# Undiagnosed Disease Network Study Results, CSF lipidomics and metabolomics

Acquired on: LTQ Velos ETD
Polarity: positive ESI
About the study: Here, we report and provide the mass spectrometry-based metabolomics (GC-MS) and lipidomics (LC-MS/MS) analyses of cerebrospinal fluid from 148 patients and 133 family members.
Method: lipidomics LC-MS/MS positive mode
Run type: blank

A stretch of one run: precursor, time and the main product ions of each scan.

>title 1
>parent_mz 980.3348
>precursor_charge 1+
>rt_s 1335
peak	m/z	Int.
1	140.146	38
2	147.066	46
3	149.046	173
4	207.031	47
5	220.906	43
6	221.086	155
7	223.064	100
8	225.044	109
9	239.098	48
10	265.842	40
11	267.000	229
12	281.053	347
13	285.011	340
14	299.062	176
15	341.019	579
16	343.790	43
17	344.979	54
18	355.071	999
19	359.030	395
20	415.040	50
21	429.092	125
22	975.217	39

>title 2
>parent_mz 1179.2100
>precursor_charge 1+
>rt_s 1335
peak	m/z	Int.
1	819.270	22
2	952.895	56
3	954.192	46
4	968.126	68
5	1039.859	40
6	1041.115	73
7	1042.093	367
8	1054.190	39
9	1055.287	23
10	1056.294	254
11	1070.004	20
12	1072.210	84
13	1129.083	128
14	1130.128	999
15	1143.552	27
16	1144.366	113
17	1146.062	372
18	1146.749	32
19	1152.155	29
20	1160.540	20
21	1161.643	101
22	1162.285	458

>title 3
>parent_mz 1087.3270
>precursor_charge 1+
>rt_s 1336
peak	m/z	Int.
1	250.990	112
2	266.268	63
3	281.133	192
4	342.013	131
5	355.146	410
6	429.202	699
7	431.159	464
8	445.143	117
9	446.055	57
10	447.247	64
11	503.308	143
12	504.424	255
13	505.195	233
14	577.374	136
15	578.171	113
16	745.082	63
17	1023.169	145
18	1027.941	73
19	1037.172	68
20	1038.496	768
21	1039.410	999
22	1067.605	250

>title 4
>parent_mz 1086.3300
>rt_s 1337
peak	m/z	Int.
1	268.887	33
2	281.128	41
3	341.031	124
4	355.152	428
5	369.235	45
6	429.090	330
7	445.059	97
8	503.129	344
9	519.306	98
10	577.080	168
11	799.278	164
12	981.447	63
13	998.675	36
14	1020.453	77
15	1021.379	46
16	1034.431	47
17	1035.497	145
18	1037.116	999
19	1037.726	29
20	1051.378	266
21	1067.849	33
22	1070.049	70

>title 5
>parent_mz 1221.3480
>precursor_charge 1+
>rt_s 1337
peak	m/z	Int.
1	267.076	78
2	268.066	96
3	341.060	165
4	355.062	297
5	356.202	151
6	357.172	300
7	373.091	57
8	414.924	97
9	429.164	170
10	430.294	102
11	431.208	101
12	503.265	222
13	504.132	86
14	505.092	72
15	521.089	80
16	595.292	96
17	651.120	81
18	917.336	89
19	1116.193	141
20	1185.656	117
21	1186.856	999
22	1187.516	637

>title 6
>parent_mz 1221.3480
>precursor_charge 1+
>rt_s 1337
peak	m/z	Int.
1	265.203	51
2	281.069	64
3	299.987	65
4	326.130	115
5	341.379	59
6	355.113	292
7	371.156	40
8	416.006	44
9	428.378	125
10	429.177	107
11	430.240	90
12	445.072	39
13	503.041	103
14	504.204	270
15	520.165	86
16	725.631	51
17	742.380	39
18	1115.345	38
19	1184.095	106
20	1185.016	67
21	1186.229	999
22	1203.279	59

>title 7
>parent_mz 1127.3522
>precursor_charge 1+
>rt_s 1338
peak	m/z	Int.
1	429.163	473
2	723.514	229
3	818.131	349
4	877.940	326
5	966.087	765
6	1014.534	142
7	1040.199	999
8	1041.040	278
9	1074.999	646

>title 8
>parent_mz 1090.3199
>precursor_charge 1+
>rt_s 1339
peak	m/z	Int.
1	268.010	70
2	283.098	58
3	341.156	27
4	344.103	70
5	356.089	88
6	357.132	139
7	358.163	158
8	371.348	75
9	430.278	152
10	431.296	158
11	504.089	84
12	506.930	74
13	671.040	74
14	802.353	117
15	803.190	21
16	816.351	32
17	972.902	33
18	1008.356	41
19	1039.358	73
20	1041.411	999
21	1055.703	108

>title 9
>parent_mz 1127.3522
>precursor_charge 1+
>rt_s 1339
peak	m/z	Int.
1	697.030	255
2	802.511	379
3	816.993	154
4	934.735	190
5	963.422	126
6	965.387	999
7	975.976	110
8	1039.162	381
9	1069.764	371
10	1070.743	115
11	1074.826	190
12	1080.430	165
13	1085.931	388

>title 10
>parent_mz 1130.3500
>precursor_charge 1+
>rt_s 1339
peak	m/z	Int.
1	778.834	766
2	802.099	331
3	967.953	725
4	981.114	783
5	1024.803	115
6	1029.121	756
7	1042.221	999
8	1045.292	163
9	1060.603	233
10	1067.279	340
11	1075.035	424
12	1082.756	485
13	1113.974	599

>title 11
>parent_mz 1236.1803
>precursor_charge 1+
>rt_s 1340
peak	m/z	Int.
1	892.262	14
2	938.143	15
3	1024.982	18
4	1026.103	61
5	1042.118	16
6	1099.098	49
7	1100.077	375
8	1113.180	53
9	1114.194	277
10	1116.213	28
11	1130.108	212
12	1187.104	63
13	1188.069	780
14	1188.695	33
15	1201.585	118
16	1202.222	399
17	1203.999	423
18	1204.815	14
19	1218.875	48
20	1220.074	999
21	1221.042	16
22	1222.404	21

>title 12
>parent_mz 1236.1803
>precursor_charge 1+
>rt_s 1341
peak	m/z	Int.
1	877.087	18
2	965.120	14
3	1011.161	38
4	1025.091	104
5	1099.103	414
6	1112.535	48
7	1113.224	306
8	1115.067	50
9	1128.340	27
10	1129.168	157
11	1186.499	166
12	1187.211	999
13	1188.114	14
14	1200.451	85
15	1201.161	454
16	1202.355	74
17	1203.124	419
18	1218.403	177
19	1219.145	805
20	1220.307	25
21	1236.172	46

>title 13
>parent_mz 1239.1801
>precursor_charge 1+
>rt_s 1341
peak	m/z	Int.
1	1013.696	11
2	1027.011	30
3	1028.419	48
4	1099.143	13
5	1100.271	12
6	1101.132	49
7	1102.189	343
8	1115.175	75
9	1116.125	178
10	1117.435	25
11	1118.192	33
12	1130.902	12
13	1132.104	97
14	1189.381	159
15	1190.213	932
16	1191.385	26
17	1202.909	58
18	1204.155	598
19	1206.050	498
20	1220.740	65
21	1222.073	999
22	1223.010	26

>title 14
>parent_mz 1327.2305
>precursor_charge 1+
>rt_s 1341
peak	m/z	Int.
1	1100.921	352
2	1114.194	70
3	1115.219	290
4	1131.143	130
5	1174.552	88
6	1187.599	92
7	1188.355	199
8	1189.169	551
9	1202.406	121
10	1203.237	317
11	1204.950	321
12	1205.901	71
13	1220.512	312
14	1221.302	448
15	1243.371	74
16	1262.695	84
17	1263.360	96
18	1276.565	317
19	1277.294	999
20	1292.565	160
21	1293.236	940
22	1310.176	141

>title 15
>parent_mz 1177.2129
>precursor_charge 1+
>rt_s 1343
peak	m/z	Int.
1	952.303	22
2	953.087	18
3	966.109	23
4	967.133	72
5	981.312	20
6	1039.413	23
7	1040.389	40
8	1041.129	291
9	1053.654	23
10	1054.594	35
11	1055.258	158
12	1071.353	23
13	1090.057	23
14	1093.467	32
15	1129.081	546
16	1136.055	20
17	1142.612	294
18	1143.250	999
19	1145.152	392
20	1160.362	114
21	1161.308	454
22	1162.301	24

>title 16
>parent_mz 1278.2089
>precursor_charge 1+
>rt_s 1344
peak	m/z	Int.
1	324.871	98
2	430.177	77
3	832.573	167
4	916.419	117
5	945.468	156
6	967.153	55
7	968.513	117
8	1085.267	105
9	1102.279	68
10	1103.105	63
11	1117.265	323
12	1166.966	254
13	1175.271	130
14	1191.067	999
15	1224.107	168
16	1234.999	266
17	1244.441	122
18	1255.369	114
19	1261.105	107
20	1262.089	87
21	1263.209	360
22	1278.191	414

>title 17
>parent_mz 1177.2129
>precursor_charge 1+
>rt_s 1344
peak	m/z	Int.
1	743.089	19
2	817.848	16
3	912.495	16
4	952.169	58
5	966.143	125
6	1039.246	22
7	1040.216	347
8	1053.464	73
9	1054.283	189
10	1069.847	30
11	1089.036	57
12	1092.382	55
13	1119.529	31
14	1127.524	125
15	1128.197	575
16	1141.626	314
17	1142.253	999
18	1144.126	333
19	1158.496	26
20	1160.094	729
21	1160.821	48
22	1163.383	15

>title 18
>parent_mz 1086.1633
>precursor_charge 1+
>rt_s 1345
peak	m/z	Int.
1	372.191	10
2	966.138	37
3	999.203	36
4	1002.334	28
5	1036.777	26
6	1038.387	45
7	1052.649	52
8	1054.073	793
9	1070.150	999
10	1070.861	92

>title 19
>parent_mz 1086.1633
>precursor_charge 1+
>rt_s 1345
peak	m/z	Int.
1	428.225	11
2	429.258	16
3	884.613	15
4	965.158	97
5	1001.055	23
6	1053.101	801
7	1053.738	19
8	1067.310	12
9	1068.522	115
10	1069.195	999
11	1069.906	28

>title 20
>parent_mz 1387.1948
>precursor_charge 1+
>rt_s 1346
peak	m/z	Int.
1	1115.289	47
2	1160.348	71
3	1161.168	74
4	1175.165	107
5	1191.070	152
6	1248.959	509
7	1249.936	34
8	1263.019	187
9	1264.446	98
10	1265.145	262
11	1277.952	20
12	1279.795	84
13	1281.244	269
14	1323.127	60
15	1336.015	41
16	1337.105	999
17	1337.740	41
18	1351.887	37
19	1353.070	439
20	1354.959	35
21	1370.349	31
22	1371.095	40

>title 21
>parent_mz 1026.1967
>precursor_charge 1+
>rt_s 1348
peak	m/z	Int.
1	147.066	293
2	149.046	837
3	221.085	579
4	222.086	154
5	225.044	214
6	239.096	153
7	281.052	234
8	341.019	162
9	400.986	262
10	401.987	169
11	460.953	304
12	461.954	206
13	534.973	290
14	535.973	270
15	594.940	348
16	595.940	449
17	654.905	180
18	655.907	303
19	669.960	181
20	728.926	456
21	729.927	999
22	743.979	272

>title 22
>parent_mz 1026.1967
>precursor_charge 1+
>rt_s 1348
peak	m/z	Int.
1	832.173	11
2	905.181	46
3	906.149	136
4	993.264	338
5	994.178	999
6	994.942	25
7	1009.248	78
8	1010.192	169
9	1011.011	11

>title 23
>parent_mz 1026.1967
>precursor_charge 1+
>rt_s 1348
peak	m/z	Int.
1	147.066	217
2	149.046	647
3	167.056	73
4	221.085	500
5	225.044	168
6	239.096	136
7	281.052	212
8	299.063	124
9	326.967	78
10	341.019	151
11	344.978	86
12	359.030	93
13	400.986	287
14	460.953	330
15	475.006	109
16	534.972	368
17	594.939	485
18	608.992	158
19	654.906	310
20	668.958	179
21	728.925	999
22	742.978	246

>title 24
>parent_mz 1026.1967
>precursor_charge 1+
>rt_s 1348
peak	m/z	Int.
1	831.115	14
2	905.149	144
3	993.134	999
4	1009.102	173

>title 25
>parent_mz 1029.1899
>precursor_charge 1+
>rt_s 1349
peak	m/z	Int.
1	147.066	338
2	149.045	993
3	221.085	595
4	222.085	235
5	225.044	173
6	281.052	179
7	400.984	184
8	460.953	157
9	462.949	234
10	534.971	186
11	536.969	257
12	537.970	172
13	595.940	210
14	596.937	362
15	597.937	266
16	656.904	224
17	657.902	267
18	729.924	386
19	730.923	742
20	731.923	999
21	744.977	218
22	745.979	238

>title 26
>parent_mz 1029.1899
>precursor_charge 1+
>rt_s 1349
peak	m/z	Int.
1	906.120	18
2	907.197	48
3	908.126	130
4	922.172	14
5	995.326	305
6	996.209	999
7	997.261	12
8	1010.592	25
9	1011.405	85
10	1012.173	211
11	1012.840	10

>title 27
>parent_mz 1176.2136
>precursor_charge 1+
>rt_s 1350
peak	m/z	Int.
1	877.034	18
2	905.179	15
3	951.166	30
4	965.046	94
5	1039.147	349
6	1053.094	130
7	1069.086	48
8	1126.564	85
9	1127.201	509
10	1140.071	62
11	1141.171	999
12	1142.064	48
13	1143.154	167
14	1157.997	44
15	1159.140	528
16	1159.844	17

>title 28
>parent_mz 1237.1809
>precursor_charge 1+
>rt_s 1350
peak	m/z	Int.
1	1012.990	32
2	1026.994	49
3	1099.002	32
4	1100.094	28
5	1101.096	280
6	1115.108	330
7	1130.186	33
8	1131.083	73
9	1133.047	33
10	1150.082	56
11	1164.630	22
12	1177.577	43
13	1188.014	41
14	1189.062	999
15	1200.217	33
16	1202.891	133
17	1204.394	289
18	1205.192	674
19	1206.045	45
20	1219.782	99
21	1221.020	651
22	1221.702	41

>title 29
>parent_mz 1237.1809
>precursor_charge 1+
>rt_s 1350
peak	m/z	Int.
1	430.088	40
2	842.403	38
3	924.054	46
4	966.691	59
5	1026.221	52
6	1028.701	84
7	1061.293	47
8	1071.343	144
9	1086.961	61
10	1099.768	394
11	1113.135	59
12	1114.111	248
13	1174.208	67
14	1176.965	49
15	1188.190	999
16	1201.126	56
17	1202.255	184
18	1203.562	408
19	1204.196	913
20	1213.232	63
21	1219.316	416
22	1220.147	882

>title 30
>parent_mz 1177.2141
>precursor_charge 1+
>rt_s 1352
peak	m/z	Int.
1	952.966	21
2	966.226	16
3	967.094	80
4	1039.960	58
5	1041.105	291
6	1054.713	48
7	1055.360	41
8	1071.027	34
9	1129.073	552
10	1141.434	22
11	1143.077	999
12	1144.369	50
13	1145.174	133
14	1159.954	37
15	1161.018	525
16	1161.882	23

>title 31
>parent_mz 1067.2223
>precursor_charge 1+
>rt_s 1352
peak	m/z	Int.
1	541.262	246
2	594.922	395
3	621.397	555
4	785.208	159
5	807.383	296
6	817.309	284
7	823.648	201
8	831.362	421
9	866.684	476
10	905.169	651
11	919.502	742
12	924.183	272
13	953.249	126
14	973.291	202
15	976.739	368
16	982.478	166
17	985.232	468
18	1007.889	213
19	1009.605	101
20	1018.908	999
21	1049.651	308
22	1065.552	256

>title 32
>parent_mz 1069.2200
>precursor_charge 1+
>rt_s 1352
peak	m/z	Int.
1	651.154	311
2	893.108	291
3	906.903	431
4	981.286	151
5	1027.903	85
6	1038.687	110
7	1050.843	999
8	1051.997	275

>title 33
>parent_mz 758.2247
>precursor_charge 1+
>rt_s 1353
peak	m/z	Int.
1	147.067	190
2	149.046	569
3	207.034	95
4	221.086	482
5	225.044	261
6	239.096	126
7	281.053	999
8	282.053	120
9	285.011	110
10	299.063	596
11	300.064	74
12	326.968	126
13	341.020	686
14	342.020	102
15	344.978	136
16	355.072	411
17	356.073	72
18	359.031	439
19	415.039	512
20	416.040	106
21	429.091	166
22	475.006	66

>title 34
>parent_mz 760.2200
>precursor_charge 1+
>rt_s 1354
peak	m/z	Int.
1	147.066	258
2	149.046	754
3	221.085	568
4	225.044	308
5	281.053	999
6	282.053	382
7	283.050	439
8	299.063	604
9	300.064	240
10	301.061	268
11	341.019	579
12	342.020	320
13	343.017	456
14	355.072	373
15	356.072	196
16	357.069	273
17	359.030	373
18	360.031	201
19	361.028	280
20	415.039	320
21	416.040	239
22	417.037	450

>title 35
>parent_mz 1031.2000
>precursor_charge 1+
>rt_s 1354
peak	m/z	Int.
1	147.066	261
2	149.046	999
3	150.044	221
4	151.043	325
5	221.085	431
6	223.081	241
7	225.042	199
8	299.062	172
9	402.984	175
10	462.951	196
11	536.969	211
12	537.974	213
13	596.938	263
14	597.936	326
15	598.934	280
16	657.915	237
17	659.913	185
18	730.922	312
19	731.926	620
20	732.923	604
21	733.921	645
22	745.978	203

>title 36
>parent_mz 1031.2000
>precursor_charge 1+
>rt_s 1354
peak	m/z	Int.
1	908.072	25
2	909.078	62
3	910.055	130
4	924.145	11
5	997.086	462
6	998.105	999
7	998.884	19
8	1012.564	37
9	1013.304	174
10	1014.141	225
11	1014.921	11

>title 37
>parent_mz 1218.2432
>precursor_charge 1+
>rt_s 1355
peak	m/z	Int.
1	327.284	328
2	373.073	139
3	401.124	149
4	712.177	217
5	789.047	173
6	812.999	123
7	869.860	307
8	893.555	378
9	923.011	114
10	951.514	142
11	976.706	117
12	1041.044	139
13	1042.957	234
14	1053.199	130
15	1066.181	131
16	1083.442	141
17	1099.159	110
18	1118.376	106
19	1130.110	212
20	1131.014	999
21	1134.694	275
22	1160.213	124

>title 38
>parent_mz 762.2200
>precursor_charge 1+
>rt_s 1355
peak	m/z	Int.
1	147.066	367
2	149.045	999
3	151.042	292
4	221.085	637
5	223.082	314
6	225.044	305
7	281.052	871
8	282.053	723
9	283.049	811
10	284.049	293
11	299.063	547
12	300.063	444
13	301.060	531
14	341.019	430
15	342.019	440
16	343.017	703
17	344.017	362
18	357.069	392
19	361.027	444
20	416.039	295
21	417.036	541
22	418.036	334

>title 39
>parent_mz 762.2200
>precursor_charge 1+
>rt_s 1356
peak	m/z	Int.
1	281.096	724
2	282.067	556
3	283.049	859
4	284.041	282
5	285.022	138
6	298.983	128
7	300.045	110
8	301.176	133
9	343.026	152
10	357.070	160
11	429.124	197
12	430.141	295
13	431.122	554
14	432.131	419
15	433.111	239
16	503.174	185
17	504.160	456
18	505.158	999
19	506.145	970
20	507.122	696
21	744.237	110
22	745.213	104

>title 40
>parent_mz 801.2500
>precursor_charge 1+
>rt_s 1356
peak	m/z	Int.
1	401.103	302
2	438.416	289
3	472.862	999
4	566.400	950
5	646.831	245
6	782.995	234
7	797.051	182

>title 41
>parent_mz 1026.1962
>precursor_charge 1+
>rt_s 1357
peak	m/z	Int.
1	147.066	190
2	149.045	623
3	167.056	77
4	221.085	489
5	225.044	136
6	239.096	128
7	281.052	188
8	299.062	115
9	326.966	68
10	341.019	136
11	344.977	86
12	359.030	82
13	400.986	284
14	460.953	322
15	475.007	80
16	534.972	373
17	594.940	477
18	608.992	162
19	654.906	282
20	668.958	181
21	728.925	999
22	742.979	247

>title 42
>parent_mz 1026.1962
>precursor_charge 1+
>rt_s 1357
peak	m/z	Int.
1	831.112	12
2	905.131	169
3	919.168	19
4	991.819	15
5	993.165	999
6	1008.569	58
7	1009.246	234

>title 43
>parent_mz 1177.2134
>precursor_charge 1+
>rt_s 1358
peak	m/z	Int.
1	818.209	12
2	832.148	30
3	952.126	52
4	965.293	22
5	966.229	96
6	1039.443	137
7	1040.174	520
8	1053.603	21
9	1054.333	61
10	1069.429	55
11	1070.208	150
12	1127.619	88
13	1128.292	526
14	1129.644	11
15	1141.417	179
16	1142.262	999
17	1143.527	22
18	1144.197	144
19	1146.866	15
20	1159.063	15
21	1160.117	225
22	1160.850	25

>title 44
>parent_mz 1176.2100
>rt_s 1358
peak	m/z	Int.
1	743.088	12
2	877.081	28
3	905.314	19
4	951.067	75
5	965.189	122
6	1039.085	620
7	1053.182	165
8	1055.125	21
9	1068.603	45
10	1069.304	105
11	1127.080	769
12	1139.890	73
13	1141.179	999
14	1142.158	59
15	1143.170	159
16	1158.253	37
17	1159.162	187
18	1159.803	16

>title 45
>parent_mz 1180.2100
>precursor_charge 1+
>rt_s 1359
peak	m/z	Int.
1	881.018	20
2	954.410	28
3	955.113	99
4	967.187	56
5	969.017	86
6	1041.315	41
7	1042.146	100
8	1043.109	495
9	1056.938	86
10	1057.625	36
11	1059.191	24
12	1071.109	29
13	1072.176	46
14	1073.276	74
15	1129.912	82
16	1131.085	760
17	1143.103	22
18	1144.524	222
19	1145.300	999
20	1146.559	72
21	1147.328	137
22	1163.146	310

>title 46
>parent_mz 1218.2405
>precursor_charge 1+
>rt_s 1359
peak	m/z	Int.
1	653.338	663
2	1042.390	185
3	1052.526	505
4	1067.939	334
5	1075.694	829
6	1112.932	377
7	1128.197	422
8	1129.486	392
9	1130.178	728
10	1133.641	525
11	1158.525	201
12	1159.663	119
13	1160.357	309
14	1176.338	999

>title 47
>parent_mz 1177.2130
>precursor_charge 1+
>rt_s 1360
peak	m/z	Int.
1	714.139	40
2	758.464	34
3	952.180	74
4	953.448	60
5	954.239	51
6	967.097	39
7	968.335	112
8	984.241	36
9	1041.443	109
10	1042.178	522
11	1042.800	33
12	1055.914	117
13	1070.833	53
14	1072.167	150
15	1128.705	54
16	1130.119	924
17	1143.765	230
18	1144.378	999
19	1145.421	89
20	1146.260	135
21	1162.102	229
22	1168.134	33

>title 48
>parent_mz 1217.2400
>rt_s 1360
peak	m/z	Int.
1	539.545	104
2	699.059	31
3	847.178	59
4	895.429	82
5	967.186	91
6	989.977	59
7	999.622	33
8	1025.312	115
9	1039.384	42
10	1041.145	79
11	1089.319	49
12	1116.098	50
13	1126.221	27
14	1129.063	999
15	1131.745	85
16	1143.774	188
17	1157.131	54
18	1199.018	81

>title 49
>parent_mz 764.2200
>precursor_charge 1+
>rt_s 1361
peak	m/z	Int.
1	281.076	263
2	282.098	348
3	283.079	804
4	284.077	410
5	285.093	411
6	286.075	91
7	301.071	144
8	345.066	97
9	357.123	109
10	358.176	94
11	359.129	110
12	431.152	354
13	432.130	307
14	433.092	539
15	434.143	212
16	435.134	151
17	505.187	291
18	506.160	476
19	507.153	999
20	508.159	532
21	509.153	578
22	747.289	104

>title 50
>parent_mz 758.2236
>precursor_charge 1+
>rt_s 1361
peak	m/z	Int.
1	147.066	177
2	149.045	541
3	167.056	51
4	207.033	89
5	221.085	474
6	223.065	26
7	225.044	233
8	239.096	123
9	267.000	58
10	281.052	999
11	285.011	88
12	299.063	589
13	326.968	123
14	341.019	682
15	344.977	130
16	355.071	416
17	359.030	459
18	400.985	44
19	415.038	519
20	429.090	173
21	475.005	76
22	503.111	34

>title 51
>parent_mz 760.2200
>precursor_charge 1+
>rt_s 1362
peak	m/z	Int.
1	147.066	258
2	149.045	767
3	221.085	541
4	225.044	282
5	281.052	999
6	282.052	386
7	283.050	393
8	299.062	606
9	300.063	241
10	301.060	232
11	341.019	504
12	342.019	333
13	343.017	385
14	355.071	331
15	356.072	202
16	357.069	232
17	359.030	330
18	360.030	211
19	361.028	246
20	415.039	318
21	416.040	214
22	417.036	390

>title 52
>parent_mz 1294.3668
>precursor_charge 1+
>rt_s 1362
peak	m/z	Int.
1	281.068	129
2	325.045	36
3	341.091	104
4	355.136	289
5	356.098	92
6	371.242	38
7	372.279	54
8	429.083	344
9	430.072	169
10	445.123	40
11	502.220	29
12	503.091	214
13	504.148	137
14	577.219	26
15	578.230	28
16	725.052	26
17	816.128	23
18	1242.951	25
19	1244.073	68
20	1258.643	209
21	1259.579	305
22	1260.299	999

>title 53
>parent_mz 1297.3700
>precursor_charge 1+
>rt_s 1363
peak	m/z	Int.
1	281.065	92
2	281.970	76
3	340.989	90
4	355.085	357
5	356.165	98
6	357.193	184
7	371.180	81
8	373.151	55
9	429.109	398
10	430.177	235
11	431.127	188
12	432.166	81
13	503.088	142
14	504.207	81
15	505.041	151
16	506.110	73
17	653.148	52
18	1039.151	56
19	1245.675	68
20	1260.426	110
21	1261.467	417
22	1262.265	999

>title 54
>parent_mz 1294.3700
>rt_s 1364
peak	m/z	Int.
1	281.083	44
2	341.053	138
3	345.053	18
4	355.016	340
5	369.123	25
6	371.028	36
7	373.041	22
8	429.090	364
9	445.153	76
10	503.151	265
11	504.107	17
12	577.061	61
13	813.962	17
14	873.225	19
15	889.413	31
16	1021.164	19
17	1037.151	26
18	1242.087	23
19	1243.236	50
20	1256.888	65
21	1257.956	181
22	1259.151	999

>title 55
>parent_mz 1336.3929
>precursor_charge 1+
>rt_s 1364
peak	m/z	Int.
1	486.053	123
2	563.019	87
3	1172.983	44
4	1173.879	98
5	1179.851	25
6	1228.397	100
7	1247.942	999

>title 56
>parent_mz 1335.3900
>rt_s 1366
peak	m/z	Int.
1	669.191	287
2	816.506	234
3	889.276	236
4	891.417	110
5	1085.116	76
6	1099.214	121
7	1112.508	114
8	1113.315	161
9	1128.258	127
10	1140.426	381
11	1159.146	112
12	1173.113	119
13	1246.490	769
14	1247.173	999
15	1248.348	111
16	1280.101	308
17	1285.622	400
18	1308.436	167
19	1317.555	254

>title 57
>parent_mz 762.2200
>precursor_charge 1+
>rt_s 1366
peak	m/z	Int.
1	281.040	717
2	282.121	598
3	283.054	837
4	284.093	322
5	285.150	228
6	299.156	184
7	301.101	177
8	342.044	122
9	342.974	117
10	344.207	101
11	357.180	178
12	429.064	141
13	430.077	245
14	431.087	634
15	432.095	372
16	433.140	422
17	503.115	174
18	504.112	400
19	505.079	906
20	506.126	807
21	507.129	999
22	745.244	167

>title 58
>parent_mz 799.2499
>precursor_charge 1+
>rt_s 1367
peak	m/z	Int.
1	98.025	863
2	101.034	946
3	102.903	754
4	186.070	799
5	291.226	725
6	505.782	862
7	506.520	762
8	548.457	999
9	560.310	983
10	616.652	850
11	645.504	984
12	726.627	940

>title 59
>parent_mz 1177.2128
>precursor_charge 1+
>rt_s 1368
peak	m/z	Int.
1	819.139	30
2	907.160	30
3	951.780	14
4	953.080	51
5	967.228	88
6	1040.187	54
7	1041.207	113
8	1054.899	155
9	1057.188	50
10	1069.982	52
11	1071.272	149
12	1074.463	36
13	1115.974	20
14	1129.122	662
15	1130.967	57
16	1142.438	77
17	1143.215	369
18	1144.192	24
19	1145.296	173
20	1159.773	85
21	1161.115	999
22	1162.799	23

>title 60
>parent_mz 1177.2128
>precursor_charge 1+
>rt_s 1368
peak	m/z	Int.
1	676.603	23
2	878.296	17
3	905.218	18
4	906.120	19
5	950.921	34
6	952.142	28
7	954.144	25
8	965.512	36
9	966.227	54
10	1027.321	17
11	1040.035	251
12	1054.351	73
13	1070.184	208
14	1089.151	21
15	1128.095	539
16	1142.284	277
17	1143.324	39
18	1144.256	196
19	1158.111	44
20	1160.088	999
21	1160.844	79
22	1162.671	18

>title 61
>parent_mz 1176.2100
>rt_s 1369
peak	m/z	Int.
1	951.202	26
2	965.207	43
3	1039.103	207
4	1039.737	17
5	1053.292	79
6	1069.199	114
7	1088.053	21
8	1116.703	11
9	1126.608	70
10	1127.240	429
11	1127.903	15
12	1136.664	10
13	1141.143	312
14	1142.259	64
15	1143.278	189
16	1157.329	17
17	1159.099	999
18	1160.071	31

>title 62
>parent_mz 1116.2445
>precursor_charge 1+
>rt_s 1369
peak	m/z	Int.
1	624.026	49
2	818.115	85
3	891.231	52
4	905.097	62
5	906.214	103
6	941.060	62
7	979.118	57
8	980.105	361
9	994.026	832
10	994.879	45
11	1010.417	105
12	1027.560	38
13	1067.008	109
14	1068.292	685
15	1075.084	45
16	1075.927	50
17	1082.187	346
18	1083.447	62
19	1084.377	404
20	1098.746	47
21	1100.168	999
22	1100.861	66

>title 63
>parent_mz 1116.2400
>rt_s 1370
peak	m/z	Int.
1	757.947	42
2	806.179	42
3	816.950	38
4	820.028	49
5	830.623	43
6	890.984	80
7	892.538	42
8	905.078	130
9	953.947	118
10	979.099	296
11	993.055	941
12	994.038	81
13	1008.833	242
14	1027.126	109
15	1028.076	223
16	1031.337	56
17	1055.720	39
18	1067.131	999
19	1081.178	490
20	1083.180	460
21	1098.269	74
22	1099.219	653
